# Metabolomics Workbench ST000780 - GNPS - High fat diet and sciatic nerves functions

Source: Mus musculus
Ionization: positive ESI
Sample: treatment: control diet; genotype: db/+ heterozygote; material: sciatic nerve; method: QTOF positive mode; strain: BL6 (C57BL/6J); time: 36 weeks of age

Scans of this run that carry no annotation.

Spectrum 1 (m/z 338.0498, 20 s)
{"mz": [71.035,88.060,90.057,177.035,179.032,230.034,232.031,285.033], "rel_int": [19,17,5,99,100,4,8,15]}

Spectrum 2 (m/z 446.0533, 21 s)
{"mz": [88.065,177.043,179.040,181.037,230.046,232.044,283.048,285.047,287.043,338.051,340.048,342.043,393.047,446.052], "rel_int": [7,69,100,19,7,14,15,55,34,46,50,9,10,6]}

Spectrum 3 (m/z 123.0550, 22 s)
{"mz": [53.039,78.031,80.048,96.039], "rel_int": [21,38,100,8]}

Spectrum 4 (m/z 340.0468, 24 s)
{"mz": [112.897,114.896,167.957,183.006,208.011,241.895,241.998,242.078,257.997,279.959,298.921], "rel_int": [10,4,5,18,8,20,75,100,10,6,5]}

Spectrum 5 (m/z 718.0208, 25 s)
{"mz": [136.939,218.943,234.919,292.875,294.872,308.848,316.919,332.896,334.884,365.929,586.810,610.847,619.840,657.844], "rel_int": [50,33,100,53,30,26,62,98,32,30,41,25,48,24]}

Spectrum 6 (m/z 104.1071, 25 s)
{"mz": [58.068,59.075,60.083,104.109], "rel_int": [33,4,45,100]}

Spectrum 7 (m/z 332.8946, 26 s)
{"mz": [136.940,234.917,332.895], "rel_int": [100,51,15]}

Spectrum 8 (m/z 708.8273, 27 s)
{"mz": [136.940,218.943,234.917,316.921,332.895,414.897,430.869,512.874,528.850,610.849,708.828], "rel_int": [26,20,59,58,64,51,12,85,17,100,61]}

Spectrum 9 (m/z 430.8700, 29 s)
{"mz": [136.940,234.917,332.895,430.869], "rel_int": [92,100,77,10]}

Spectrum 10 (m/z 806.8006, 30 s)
{"mz": [176.872,316.916,332.892,414.892,512.868,550.814,610.838,610.867,626.820,646.802,708.998,746.933,746.997,806.811], "rel_int": [31,43,100,21,23,24,58,25,34,17,27,28,37,49]}

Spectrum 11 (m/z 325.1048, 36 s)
{"mz": [59.065,98.918,208.169,325.105], "rel_int": [3,1,1,100]}

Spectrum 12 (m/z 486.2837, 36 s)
{"mz": [83.085,100.111,105.068,177.116,339.147,387.185,451.289,486.281], "rel_int": [4,25,4,2,4,6,2,100]}

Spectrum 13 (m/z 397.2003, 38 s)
{"mz": [119.085,149.024,150.025,397.197], "rel_int": [84,8,5,100]}

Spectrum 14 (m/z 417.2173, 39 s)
{"mz": [119.085,120.088,121.092,135.081,136.083,283.142,417.216], "rel_int": [80,51,14,6,4,3,100]}

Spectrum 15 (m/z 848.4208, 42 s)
{"mz": [119.086,120.089,135.080,281.138,282.142,415.211,416.214,417.217,432.236,433.240,434.243], "rel_int": [17,7,4,6,5,66,100,66,34,50,31]}

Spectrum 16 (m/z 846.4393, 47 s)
{"mz": [119.086,281.139,415.211,432.238,846.440], "rel_int": [10,6,100,27,10]}

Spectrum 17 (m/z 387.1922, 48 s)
{"mz": [83.050,175.016,227.045,231.079,275.069,313.117,314.120,331.130,370.182,387.193], "rel_int": [6,36,5,5,12,13,34,92,40,100]}

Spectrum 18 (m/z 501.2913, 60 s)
{"mz": [59.062,69.046,195.041,312.264,375.967,379.178,419.179,484.131,501.298], "rel_int": [15,2,7,7,8,8,35,6,100]}

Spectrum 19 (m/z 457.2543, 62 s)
{"mz": [59.063,119.085,161.132,180.978,198.989,256.963,314.983,336.962,337.204,396.989,397.224,423.248,440.266,457.253], "rel_int": [28,4,15,8,9,4,5,5,21,14,4,6,17,100]}

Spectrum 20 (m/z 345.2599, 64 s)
{"mz": [59.063,81.071,104.994,181.017,217.104,241.033,252.044,262.983,285.173,327.248,328.086,328.152,328.209], "rel_int": [9,9,4,17,6,11,4,24,10,15,100,16,21]}

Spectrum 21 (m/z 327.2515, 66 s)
{"mz": [77.039,95.089,109.099,133.105,146.921,152.063,153.066,170.074,215.026,251.041,267.171,310.206,310.237,327.256], "rel_int": [4,9,5,4,11,27,12,5,39,12,6,9,10,100]}

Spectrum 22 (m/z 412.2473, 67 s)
{"mz": [83.087,100.113,128.109,232.981,250.993,293.003,412.246], "rel_int": [8,100,10,20,5,17,55]}

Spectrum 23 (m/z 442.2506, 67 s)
{"mz": [119.087,135.077,263.126,397.199], "rel_int": [17,5,100,72]}

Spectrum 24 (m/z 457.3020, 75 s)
{"mz": [59.062,161.133,199.070,314.987,336.964,337.196,396.981,397.226,399.247,457.299], "rel_int": [36,4,4,3,2,4,3,2,13,100]}

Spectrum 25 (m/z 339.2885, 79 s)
{"mz": [98.975,135.114,158.996,159.012,159.032,177.006,219.015,219.033,219.054,222.901,227.179,256.956,256.973,339.292], "rel_int": [39,11,44,12,5,9,30,6,6,8,8,11,6,100]}

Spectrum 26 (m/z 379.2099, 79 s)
{"mz": [100.109,101.059,101.115,149.024,195.036,202.051,214.953,256.958,258.963,258.975,279.088,280.098,305.267,319.002], "rel_int": [11,14,14,20,10,10,100,8,37,8,12,50,35,34]}

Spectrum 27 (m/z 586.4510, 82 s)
{"mz": [89.061,133.087,177.113,195.041,221.142,265.181,309.191,397.244,415.256,525.152,526.269,569.420,586.446], "rel_int": [4,5,4,1,1,1,1,1,17,1,2,15,100]}

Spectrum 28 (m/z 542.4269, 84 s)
{"mz": [89.065,104.104,133.086,146.980,243.032,243.230,327.209,337.275,371.226,483.249,483.281,525.174,525.394,542.422], "rel_int": [5,4,7,4,2,3,3,6,16,40,5,2,30,100]}

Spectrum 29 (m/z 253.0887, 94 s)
{"mz": [59.063,116.968,134.977,195.036,253.090], "rel_int": [38,62,6,100,9]}

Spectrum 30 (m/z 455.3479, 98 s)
{"mz": [59.063,195.033,313.272,314.276,340.294,455.353], "rel_int": [13,5,31,100,4,33]}

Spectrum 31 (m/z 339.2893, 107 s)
{"mz": [69.072,98.977,114.962,121.100,153.128,158.995,219.014,219.027,219.051,233.164,256.958,279.082,322.211,339.287], "rel_int": [5,26,4,3,5,44,17,3,12,3,7,7,4,100]}

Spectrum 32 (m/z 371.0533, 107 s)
{"mz": [59.062,73.049,116.968,195.037,227.124,268.262,268.953,310.980,310.992,311.012,329.006,371.053], "rel_int": [28,5,51,100,10,20,13,5,10,5,23,99]}

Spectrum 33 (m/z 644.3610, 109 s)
{"mz": [88.076,119.087,133.087,421.196,450.349,450.364,459.271,524.316,540.196,557.288,557.320,584.184,627.479,644.361], "rel_int": [8,5,6,7,6,5,7,3,5,10,4,11,3,100]}

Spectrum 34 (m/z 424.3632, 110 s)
{"mz": [89.061,133.086,177.112,239.149,407.336,424.359], "rel_int": [19,26,8,100,46,83]}

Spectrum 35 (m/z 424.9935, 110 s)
{"mz": [89.061,133.086,151.094,177.112,239.149,240.157,343.194,407.334,407.365,408.341], "rel_int": [20,37,4,10,100,18,5,31,4,26]}

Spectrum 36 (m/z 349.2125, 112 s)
{"mz": [149.028,155.122,221.121,332.241,349.208], "rel_int": [3,2,2,3,100]}

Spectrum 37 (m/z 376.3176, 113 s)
{"mz": [97.102,113.064,131.084,237.161,256.964,267.259,267.274,274.970,316.010,316.194,341.273,341.304,359.317,376.318], "rel_int": [1,1,2,6,11,1,3,2,2,4,3,14,9,100]}

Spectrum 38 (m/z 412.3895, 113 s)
{"mz": [59.063,100.113,149.023,217.017,218.019,232.982,233.003,250.990,293.008,311.012,352.030,374.295,395.246,412.387], "rel_int": [97,55,13,41,30,50,5,5,31,6,11,7,16,100]}

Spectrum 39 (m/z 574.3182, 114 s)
{"mz": [119.086,133.064,184.072,195.033,253.124,289.143,421.208,423.218,513.216,514.232,557.289,574.315], "rel_int": [44,4,7,4,5,7,28,16,5,11,100,35]}

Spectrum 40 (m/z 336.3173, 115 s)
{"mz": [59.063,89.061,133.086,151.097,237.081,301.286,319.285,336.316], "rel_int": [4,25,9,100,6,4,44,41]}

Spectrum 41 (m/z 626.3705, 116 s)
{"mz": [188.089,195.035,220.038,282.280,463.214,485.251,524.312,542.320,544.333,572.337,590.339,608.351,626.364], "rel_int": [5,7,6,7,4,6,4,95,19,17,32,13,100]}

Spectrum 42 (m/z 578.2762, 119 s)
{"mz": [457.202,475.209,518.256,578.277], "rel_int": [100,17,84,16]}

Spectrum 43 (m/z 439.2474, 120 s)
{"mz": [135.082,266.281,267.287,285.298,319.195,337.204,365.266,379.219,421.288,422.352,439.249], "rel_int": [6,9,52,25,100,5,14,11,21,5,14]}

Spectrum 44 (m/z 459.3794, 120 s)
{"mz": [59.063,338.962,371.182,399.276,442.332,459.376], "rel_int": [46,8,7,3,2,100]}

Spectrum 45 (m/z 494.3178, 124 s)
{"mz": [116.970,195.036,282.281,300.287,494.317], "rel_int": [13,100,5,8,17]}

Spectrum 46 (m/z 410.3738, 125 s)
{"mz": [59.064,149.023,279.161,375.249,375.263,393.234,393.331,410.374], "rel_int": [39,25,2,2,2,12,3,100]}

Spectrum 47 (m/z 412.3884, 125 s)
{"mz": [59.063,83.085,100.113,217.013,228.199,232.984,250.989,292.992,293.006,352.046,352.314,395.371,412.386], "rel_int": [85,4,21,4,5,19,5,5,10,15,9,5,100]}

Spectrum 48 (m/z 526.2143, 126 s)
{"mz": [89.060,133.086,177.112,221.140,223.050,283.179,327.201,341.303,397.056,453.117,509.182,509.402], "rel_int": [13,30,13,5,6,4,100,5,5,10,27,15]}

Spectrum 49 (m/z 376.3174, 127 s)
{"mz": [57.073,81.073,98.978,256.962,267.262,316.004,341.285,341.309,359.314,376.318], "rel_int": [1,1,1,19,1,2,1,11,10,100]}

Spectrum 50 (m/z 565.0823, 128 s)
{"mz": [116.968,195.037,268.948,310.994,329.005,371.054,442.821,503.254,565.081], "rel_int": [9,30,8,11,22,100,5,5,9]}

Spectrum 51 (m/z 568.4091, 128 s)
{"mz": [184.073,492.343,510.353,568.406], "rel_int": [12,8,100,12]}

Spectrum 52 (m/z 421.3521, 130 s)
{"mz": [89.062,120.089,129.065,133.085,145.108,154.944,172.117,239.151,257.000,312.239,326.033,338.960,386.333,404.289], "rel_int": [27,18,24,46,20,21,22,61,37,30,49,100,25,50]}

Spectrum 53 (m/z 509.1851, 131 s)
{"mz": [104.107,175.013,184.072,205.040,223.052,271.204,292.300,321.029,367.283,368.285,397.060,448.237,453.121,509.184], "rel_int": [6,2,2,2,10,4,4,4,6,24,3,15,33,100]}

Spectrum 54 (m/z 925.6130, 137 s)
{"mz": [195.122,196.126,377.325,378.329,394.352,395.355,531.271,532.272,865.416,925.620], "rel_int": [46,9,64,39,100,70,4,5,6,28]}

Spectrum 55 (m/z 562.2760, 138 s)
{"mz": [441.205,459.216,502.257,562.277], "rel_int": [90,12,100,21]}

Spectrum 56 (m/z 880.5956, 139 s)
{"mz": [119.087,151.096,333.301,350.327,397.203,531.273,548.301,880.584], "rel_int": [7,5,6,12,10,100,42,10]}

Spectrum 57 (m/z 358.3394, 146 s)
{"mz": [59.062,152.062,229.044,256.964,274.976,341.092,341.227,358.341], "rel_int": [73,4,5,25,5,100,4,38]}

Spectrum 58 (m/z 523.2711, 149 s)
{"mz": [59.061,184.072,403.211,463.146,463.221,523.267], "rel_int": [8,9,100,7,15,44]}

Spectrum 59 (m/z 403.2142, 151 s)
{"mz": [59.063,195.045,209.079,262.188,321.205,343.197,343.217,403.213], "rel_int": [1,1,1,4,12,9,3,100]}

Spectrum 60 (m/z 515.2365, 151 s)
{"mz": [146.872,148.890,149.074,217.015,232.984,250.994,308.257,321.202,321.239,385.285,497.336,515.236], "rel_int": [4,3,1,2,21,4,3,3,3,13,7,100]}
